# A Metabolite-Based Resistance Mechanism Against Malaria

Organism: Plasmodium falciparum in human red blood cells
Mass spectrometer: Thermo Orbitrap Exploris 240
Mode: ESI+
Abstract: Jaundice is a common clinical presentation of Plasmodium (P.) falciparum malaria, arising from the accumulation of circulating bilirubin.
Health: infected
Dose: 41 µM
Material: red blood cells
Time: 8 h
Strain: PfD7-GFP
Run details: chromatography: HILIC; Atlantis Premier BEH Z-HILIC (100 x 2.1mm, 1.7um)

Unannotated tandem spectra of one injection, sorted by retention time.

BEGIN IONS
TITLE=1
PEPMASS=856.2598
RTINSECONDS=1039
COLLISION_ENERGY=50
110.071 999
129.103 595
363.347 606
754.469 555
END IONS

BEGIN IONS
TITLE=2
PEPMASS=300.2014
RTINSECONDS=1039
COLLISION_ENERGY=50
71.949 999
260.806 923
264.156 968
END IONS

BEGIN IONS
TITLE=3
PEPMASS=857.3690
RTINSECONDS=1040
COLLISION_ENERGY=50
783.333 999
END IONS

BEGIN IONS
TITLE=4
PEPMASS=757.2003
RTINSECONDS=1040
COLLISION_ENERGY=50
84.081 718
86.097 412
110.071 999
120.081 448
128.042 260
129.102 350
323.776 304
END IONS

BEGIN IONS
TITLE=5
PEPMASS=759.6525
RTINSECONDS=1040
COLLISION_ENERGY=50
759.602 825
798.654 661
1393.250 879
5508.067 999
END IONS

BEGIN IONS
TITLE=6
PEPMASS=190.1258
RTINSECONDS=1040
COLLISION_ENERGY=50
46.550 812
121.899 737
190.127 999
END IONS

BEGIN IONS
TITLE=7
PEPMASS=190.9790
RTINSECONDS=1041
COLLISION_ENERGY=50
55.630 438
57.851 443
79.697 496
105.963 999
117.997 459
153.336 474
160.594 565
END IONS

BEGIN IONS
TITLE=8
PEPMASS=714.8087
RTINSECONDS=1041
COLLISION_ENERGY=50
1075.151 814
1889.054 872
5132.516 999
END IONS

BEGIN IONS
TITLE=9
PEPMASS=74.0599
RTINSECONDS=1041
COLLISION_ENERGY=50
46.065 999
74.060 77
END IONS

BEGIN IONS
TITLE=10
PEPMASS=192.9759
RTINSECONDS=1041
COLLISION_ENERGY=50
107.960 999
124.890 533
152.133 524
156.107 557
END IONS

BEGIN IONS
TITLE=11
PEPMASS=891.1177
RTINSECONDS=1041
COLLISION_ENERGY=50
624.629 999
END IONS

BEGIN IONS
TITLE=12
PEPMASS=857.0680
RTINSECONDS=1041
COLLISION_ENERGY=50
431.935 922
823.780 999
END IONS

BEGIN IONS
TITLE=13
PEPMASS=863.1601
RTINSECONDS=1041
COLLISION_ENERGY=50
94.029 869
149.262 834
228.428 858
290.606 901
494.407 889
564.089 999
END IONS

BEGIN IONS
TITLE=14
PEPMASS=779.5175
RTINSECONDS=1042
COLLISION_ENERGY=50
425.900 742
431.083 676
512.863 665
556.559 916
578.851 999
645.615 750
657.363 716
708.719 932
725.035 668
733.491 879
END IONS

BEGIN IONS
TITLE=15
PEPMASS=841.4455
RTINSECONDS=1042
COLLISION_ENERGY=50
591.690 661
648.275 737
767.450 999
END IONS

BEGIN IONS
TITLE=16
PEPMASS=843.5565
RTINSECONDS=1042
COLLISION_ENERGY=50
692.062 999
END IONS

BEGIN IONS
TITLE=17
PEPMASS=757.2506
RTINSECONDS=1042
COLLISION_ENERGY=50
84.081 660
86.096 635
110.071 999
120.081 455
429.906 279
490.936 275
615.594 279
627.588 278
END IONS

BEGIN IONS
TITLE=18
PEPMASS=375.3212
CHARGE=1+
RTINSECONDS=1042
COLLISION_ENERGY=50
51.459 909
67.456 905
87.284 955
87.755 966
203.026 906
336.723 999
336.777 895
END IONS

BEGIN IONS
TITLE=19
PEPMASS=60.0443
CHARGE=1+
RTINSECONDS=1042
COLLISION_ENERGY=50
42.034 25
43.018 345
60.044 999
END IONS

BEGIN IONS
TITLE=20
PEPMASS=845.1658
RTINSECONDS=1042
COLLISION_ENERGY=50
110.071 999
120.081 223
129.103 385
346.074 258
357.197 204
636.877 236
END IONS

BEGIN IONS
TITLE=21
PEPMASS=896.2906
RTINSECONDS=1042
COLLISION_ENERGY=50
103.054 173
110.071 999
120.081 697
129.102 560
END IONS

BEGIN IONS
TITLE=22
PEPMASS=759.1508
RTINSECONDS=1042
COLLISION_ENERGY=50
503.822 999
END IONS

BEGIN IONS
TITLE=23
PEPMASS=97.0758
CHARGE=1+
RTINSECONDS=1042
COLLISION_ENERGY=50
60.995 144
75.733 109
88.152 120
97.076 999
END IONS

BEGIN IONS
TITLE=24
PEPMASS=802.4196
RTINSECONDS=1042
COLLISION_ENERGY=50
86.096 481
87.108 400
110.071 999
204.219 439
235.891 369
317.784 401
510.780 381
END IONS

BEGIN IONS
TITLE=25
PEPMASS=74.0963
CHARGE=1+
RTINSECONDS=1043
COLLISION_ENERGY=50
46.065 107
74.096 999
END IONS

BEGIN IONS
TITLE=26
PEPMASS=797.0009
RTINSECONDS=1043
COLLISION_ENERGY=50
412.913 703
417.941 864
421.744 794
441.453 678
480.951 839
498.213 661
520.377 966
526.721 923
564.469 922
581.285 847
591.301 982
638.777 714
661.956 999
673.914 854
710.858 767
END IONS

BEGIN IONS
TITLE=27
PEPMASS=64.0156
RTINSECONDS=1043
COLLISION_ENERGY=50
55.145 951
55.508 999
61.325 994
END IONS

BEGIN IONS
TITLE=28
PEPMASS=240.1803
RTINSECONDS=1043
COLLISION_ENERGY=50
67.379 756
81.768 999
89.287 878
104.714 880
158.046 836
197.651 743
207.723 713
234.942 718
END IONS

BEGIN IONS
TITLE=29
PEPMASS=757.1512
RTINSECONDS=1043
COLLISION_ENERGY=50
84.081 697
86.096 519
110.071 999
120.081 505
129.102 593
136.061 401
END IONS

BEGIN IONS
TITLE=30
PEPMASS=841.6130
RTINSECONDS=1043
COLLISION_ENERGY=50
569.337 997
593.333 853
605.703 999
END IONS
